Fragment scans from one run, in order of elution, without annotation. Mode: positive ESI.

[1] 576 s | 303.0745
strong (>30%): 229.088 286.046 167.034 107.049 163.038 301.072 287.052
medium (5-30%): 257.081 230.098 164.043

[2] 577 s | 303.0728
strong (>30%): 229.086 167.034 163.039 107.049 286.048
medium (5-30%): 257.085 230.087 287.048 135.046 301.069

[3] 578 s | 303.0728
strong (>30%): 229.086 167.034 107.049 163.038
medium (5-30%): 286.050 257.080 230.089 301.073 168.040 135.044

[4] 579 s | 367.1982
strong (>30%): 147.116 109.065 133.101 83.049 175.074 157.101 119.084 163.076 121.065 145.102

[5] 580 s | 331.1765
strong (>30%): 316.059
medium (5-30%): 317.063 133.102 147.113 119.085 109.063 105.069 81.070 107.085 175.083

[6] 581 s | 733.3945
strong (>30%): 331.191 349.206 367.214 332.194 313.184
medium (5-30%): 295.175 368.220 255.134 350.209 314.181

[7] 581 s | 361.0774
strong (>30%): 183.029 245.081 273.076 241.048 179.034
medium (5-30%): 301.073 107.051 184.033 286.051 274.080

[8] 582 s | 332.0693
strong (>30%): 153.018 316.058 243.065 215.069 149.024 271.060
medium (5-30%): 317.059 107.050 244.069 216.074

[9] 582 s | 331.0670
strong (>30%): 153.018 243.065 316.057 215.070 149.022 271.060
medium (5-30%): 107.050 244.070 317.061 216.072

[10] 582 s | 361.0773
strong (>30%): 183.029 273.076 245.081 241.049 179.034
medium (5-30%): 301.070 274.078 107.049 286.049 246.084

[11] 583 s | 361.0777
strong (>30%): 183.029 273.076 245.080 241.050
medium (5-30%): 179.034 301.072 107.050 274.079 184.032 286.046

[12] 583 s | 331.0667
strong (>30%): 153.018 243.065 215.070 149.023 316.059 271.060
medium (5-30%): 107.050 244.068 216.074 154.021

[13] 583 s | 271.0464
strong (>30%): 215.070 153.018 241.051 245.080 149.025 213.054
medium (5-30%): 179.033 229.054 243.072 91.055

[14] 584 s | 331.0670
strong (>30%): 153.018 243.065 215.071 149.024 316.059 271.061
medium (5-30%): 107.049 244.069 154.022 216.074

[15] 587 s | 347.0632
strong (>30%): 332.054 105.070 109.065
medium (5-30%): 81.069 157.101 145.101 93.070 133.099 333.058 185.098

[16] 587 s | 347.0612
strong (>30%): 332.052 109.064 145.100 105.070
medium (5-30%): 81.070 157.100 163.073 121.065 93.071 147.115

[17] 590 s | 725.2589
strong (>30%): 301.071
medium (5-30%): 302.073 347.183 348.191 329.168 407.198
weak (<5%): 301.183 303.073 425.236 356.895

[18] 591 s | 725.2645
strong (>30%): 301.070
medium (5-30%): 347.179 302.076 407.214
weak (<5%): 302.146 329.180 348.182 425.214

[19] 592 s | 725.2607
strong (>30%): 301.068
medium (5-30%): 347.187 302.079 348.184 377.172
weak (<5%): 303.117 331.073 386.313

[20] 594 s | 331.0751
strong (>30%): 301.034 316.057
medium (5-30%): 153.017 243.064 215.073 302.041 149.024 317.062 271.064
weak (<5%): 133.102

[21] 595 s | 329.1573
strong (>30%): 301.034 316.059 153.016
medium (5-30%): 243.068 215.069 149.024 271.064 302.036 317.054 195.027

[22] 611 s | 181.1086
strong (>30%): 107.085 93.070 95.086 135.116 163.109 121.103 79.054
medium (5-30%): 91.055 105.071 121.066

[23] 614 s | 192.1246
strong (>30%): 119.049 91.055
medium (5-30%): 72.044 120.052 109.065
weak (<5%): 65.038

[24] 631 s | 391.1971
strong (>30%): 133.102 157.101 267.170 159.116 295.166 105.071 119.086 81.069 249.161 185.130

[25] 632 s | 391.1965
strong (>30%): 157.099 295.168 133.100 267.172 185.097 159.118 145.103 107.084 105.069 109.065

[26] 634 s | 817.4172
strong (>30%): 331.190
medium (5-30%): 332.192 391.212 313.181 295.166 349.202 392.207
weak (<5%): 285.183 291.156 409.223

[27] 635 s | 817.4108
strong (>30%): 331.190
medium (5-30%): 332.192 391.212 313.177 295.166 349.196 392.216
weak (<5%): 350.212 314.186 285.183

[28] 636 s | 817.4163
strong (>30%): 331.190
medium (5-30%): 391.210 332.196 313.177 295.171 349.203
weak (<5%): 333.195 392.214 291.154 285.182

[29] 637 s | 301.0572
strong (>30%): 258.049 286.039 286.076 81.074 95.086 167.026
medium (5-30%): 133.098 119.082 145.098 287.047

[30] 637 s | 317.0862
strong (>30%): 197.044
medium (5-30%): 198.048 182.019 147.043 105.071 136.014
weak (<5%): 189.086 299.206 81.071 79.055

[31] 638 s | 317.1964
strong (>30%): 197.044
medium (5-30%): 182.023 107.084 147.046 198.052 95.082 81.070 79.053 93.070 159.081

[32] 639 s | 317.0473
strong (>30%): 197.045
medium (5-30%): 95.085 81.068 107.086 119.090 105.070 79.053 182.025 131.085 133.098

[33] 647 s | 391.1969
strong (>30%): 157.101 295.166 267.174 159.116 191.070 105.069 163.074 133.100 145.102 109.065

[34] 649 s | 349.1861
strong (>30%): 105.071 93.070 81.070 159.114 157.102 119.084 95.049 109.064 133.100 185.131

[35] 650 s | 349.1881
strong (>30%): 157.100 105.069 145.100 185.131 133.102 109.065 159.117 147.116 119.085 107.086

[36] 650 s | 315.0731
strong (>30%): 282.053 300.062 254.062
medium (5-30%): 283.054 143.083 119.084 157.101 131.088 81.071 301.056

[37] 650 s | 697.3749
strong (>30%): 331.190 313.180
medium (5-30%): 332.194 295.175 285.183 333.194 314.184 267.179 269.194 229.111

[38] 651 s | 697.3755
strong (>30%): 331.191 295.173
medium (5-30%): 313.177 332.206 273.141 256.182 269.192 163.103 387.168 296.171

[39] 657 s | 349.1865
strong (>30%): 109.065 81.069 175.076 161.060 121.065 163.076 157.101 105.069 159.118 175.106

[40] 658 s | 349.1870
strong (>30%): 109.065 175.075 215.107 81.069 175.107 161.060
medium (5-30%): 203.105 105.070 93.070 233.116

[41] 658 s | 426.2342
strong (>30%): 233.117 331.189 249.109 313.184 175.076 109.065 285.181 221.118 203.108 215.107

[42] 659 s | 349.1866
strong (>30%): 109.065 81.070 175.076 161.060 215.106
medium (5-30%): 217.119 127.111 203.107 175.110 187.113

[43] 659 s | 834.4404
strong (>30%): 349.201 409.222
medium (5-30%): 350.205 426.249 410.225 331.190
weak (<5%): 427.250 351.207

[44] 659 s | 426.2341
strong (>30%): 233.117 331.190 249.113 175.074 313.181 109.065 285.185 203.107 215.105 161.059

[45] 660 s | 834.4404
strong (>30%): 349.201 409.222
medium (5-30%): 350.204 426.251 410.226 331.190
weak (<5%): 427.253 351.207

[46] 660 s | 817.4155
strong (>30%): 349.201
medium (5-30%): 350.205 331.190 409.225
weak (<5%): 233.118 332.195 313.178 303.194 267.124 351.207

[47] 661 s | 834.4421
strong (>30%): 349.201 409.222
medium (5-30%): 426.247 350.204 410.225
weak (<5%): 427.250 331.189 351.208

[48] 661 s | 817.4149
strong (>30%): 349.201
medium (5-30%): 350.205 331.189 409.222 233.118
weak (<5%): 332.192 313.180 267.122 351.206

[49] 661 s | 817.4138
strong (>30%): 349.201
medium (5-30%): 350.203 331.190 409.220
weak (<5%): 233.117 313.179 332.196 303.193

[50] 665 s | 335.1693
strong (>30%): 109.065
medium (5-30%): 147.076 163.070 119.088 257.156 107.084 93.070 241.128 129.070 213.125

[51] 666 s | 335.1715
strong (>30%): 109.065
medium (5-30%): 241.119 175.078 147.078 131.086 197.138 259.134 107.086 93.069 129.069

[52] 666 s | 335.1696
strong (>30%): 109.064
medium (5-30%): 147.078 157.100 119.087 163.074 175.076 133.062 189.088 81.068 93.072

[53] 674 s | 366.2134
strong (>30%): 191.069 163.075 159.114
medium (5-30%): 121.101 135.079 147.113 133.103 161.064 107.087 81.072

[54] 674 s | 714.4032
strong (>30%): 331.190 313.179 349.201
medium (5-30%): 332.193 295.168 267.176 314.183 285.179 333.210 296.168

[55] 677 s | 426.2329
strong (>30%): 233.119 331.187 249.111 313.175 295.171 109.064
medium (5-30%): 175.076 215.108 81.071 285.187

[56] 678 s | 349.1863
strong (>30%): 109.065 81.071 163.073 161.059 93.070 215.104 217.121 175.076 107.085 285.182

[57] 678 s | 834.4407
strong (>30%): 409.221 349.202
medium (5-30%): 410.228 350.208 426.247 331.189
weak (<5%): 411.227

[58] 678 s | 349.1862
strong (>30%): 109.065 81.069 161.060 175.079 107.084 285.183 215.107 127.110
medium (5-30%): 217.124 187.113

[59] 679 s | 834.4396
strong (>30%): 409.223 349.201
medium (5-30%): 410.226 350.207 426.244
weak (<5%): 411.228 331.191 233.115

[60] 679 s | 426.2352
strong (>30%): 233.117 249.114 313.180 109.064 331.190 215.107 175.076
medium (5-30%): 285.185 217.122 161.061

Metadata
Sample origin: Eremophila exilifolia
Acquired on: micrOTOF-Q II
Preparation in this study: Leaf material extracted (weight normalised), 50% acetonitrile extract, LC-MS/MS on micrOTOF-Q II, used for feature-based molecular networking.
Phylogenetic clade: h
Setting: eremean
Material: leaf extract
Dataset: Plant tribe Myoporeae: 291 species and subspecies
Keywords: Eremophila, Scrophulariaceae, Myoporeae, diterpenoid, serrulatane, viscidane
